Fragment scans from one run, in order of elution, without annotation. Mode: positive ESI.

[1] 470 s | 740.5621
- tall (> 33 %): 184.0623
- medium (8–33 %): 97.1084 111.1023 133.0837 146.9677 165.1823 171.0568 175.0845 176.0592 184.0970 198.8531 226.9400 239.2313 244.0925 246.1748 251.9286 279.2738 306.9781 364.9477 377.9856 405.0359 420.8383 436.0668 449.9071 502.3520 535.4961 681.5068 737.4299

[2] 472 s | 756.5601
- tall (> 33 %): 184.0625
- medium (8–33 %): 185.0691 186.0688
- short (≤ 8 %): 48.8984 87.0831 119.9217 124.9860 134.9919 138.0419 146.9669 199.0383 214.0646 232.0842 239.2314 254.8083 263.2227 274.0931 294.3046 304.9615 326.0499 337.2626 339.2910 447.9783 466.8803 476.7990 514.8061 573.4771 613.5414

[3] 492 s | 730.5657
- tall (> 33 %): 184.0618 339.2817
- medium (8–33 %): 121.0869 146.9677 151.1399 156.1686 178.1597 204.0758 337.2682 340.2886 508.1511 544.5239 589.5546 666.4878 667.4714 668.4653
- short (≤ 8 %): 111.0958 124.9813 160.0182 185.0631 265.2385 307.2912 340.3419 391.2802 392.2866 490.2743 521.4929 592.5698

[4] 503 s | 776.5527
- tall (> 33 %): 184.0616
- medium (8–33 %): 87.0794 119.0155 120.9515 124.9816 164.9065 185.0670 186.0636 203.1656 203.7583 217.1940 251.9129 254.8083 264.8992 301.0994 339.2862 340.2887 342.2966 387.2827 389.3022 569.0018 577.5119 587.7371 591.5439 596.4778 615.7798 707.5150 774.5565

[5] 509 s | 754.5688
- tall (> 33 %): 184.0605
- medium (8–33 %): 85.0833 109.0850 163.9963 176.0513 185.1613 263.2192 264.2556 267.2793 287.9817 294.3078 325.9312 337.2649 338.2699 341.3044 363.2880 364.9420 365.2936 439.2232 552.5211 579.5198 611.6231 612.5035 613.5447 693.4618 694.5039 695.4525 698.4753

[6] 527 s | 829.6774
- tall (> 33 %): 184.0622
- medium (8–33 %): 146.9645 177.1503 183.9837 185.0653 222.8764 227.1827 287.0951 304.8224 305.9648 332.1082 332.1444 337.1009 343.0876 350.9383 412.8468 431.9915 447.3303 486.0455 587.5199 649.5015 649.5209 667.4985 726.9997 770.5841 795.2792 804.5391 809.6218

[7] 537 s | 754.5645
- tall (> 33 %): 184.0617
- medium (8–33 %): 95.0688 97.0871 119.0677 125.1196 146.9689 185.0664 186.0666 193.1479 300.8137 306.2826 337.2644 361.2660 362.2679 363.2855 364.2500 366.2903 392.2881 393.2888 441.2346 461.6852 549.4777 551.4912 591.5612 613.5474 614.5522 697.4734 752.5642

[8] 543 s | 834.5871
- tall (> 33 %): 184.0609
- medium (8–33 %): 133.0677 134.9915 146.9674 173.0257 177.1055 185.0656 185.9792 203.1641 204.9177 229.9690 298.8167 341.3226 361.2847 577.4880 649.5130 707.4959 708.5094 733.5162 745.4738 747.4880 766.5633 766.6157 770.5893 774.5261 774.5842 807.6381 832.5048

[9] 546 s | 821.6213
- tall (> 33 %): 184.0631
- medium (8–33 %): 62.9525 305.9756 759.5228 767.5753
- short (≤ 8 %): 86.0784 116.9142 146.9699 184.0952 185.0657 190.0077 270.9643 272.0223 292.8259 308.9944 321.9201 339.2941 345.1266 403.0456 420.8420 490.3495 632.5806 634.5267 636.4309 637.6050 751.9347 760.5434 764.5433

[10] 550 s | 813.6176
- tall (> 33 %): 184.0621 207.9866
- medium (8–33 %): 146.9683 606.5556 629.5469 810.5960
- short (≤ 8 %): 82.9257 86.0785 124.9837 132.0901 186.0659 281.9980 339.2871 369.3089 372.3600 377.3520 443.2402 604.5446 605.5490 627.5239 630.5542 631.5657 751.5056 757.5220 758.5234 809.5894 811.6039 813.6112

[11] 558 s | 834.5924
- tall (> 33 %): 184.0633
- medium (8–33 %): 103.0186 104.0869 121.0847 146.9668 161.1242 185.0616 207.9875 311.2278 321.2641 334.8450 361.2704 442.2651 461.2140 490.3846 500.9845 581.4732 630.5568 633.5454 651.5154 653.5570 745.4689 751.4331 752.5233 773.5398 776.5140 776.5925 832.5052

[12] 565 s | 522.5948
- tall (> 33 %): 522.5922
- medium (8–33 %): 104.9877 112.8782 134.9874 162.8883 162.9873 176.0541 314.3788 377.1594 457.1512 508.5963 519.3810 520.5729
- short (≤ 8 %): 124.0720 158.9491 213.0885 225.0008 235.1411 252.8669 270.2650 282.9104 304.8263 343.1874 343.8802 354.9610 490.2449 499.8694 511.4740

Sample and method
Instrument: maXis
Method: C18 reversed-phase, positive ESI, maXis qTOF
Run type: pooled QC
Title: Cross Sectional CF Sputum Samples
MassIVE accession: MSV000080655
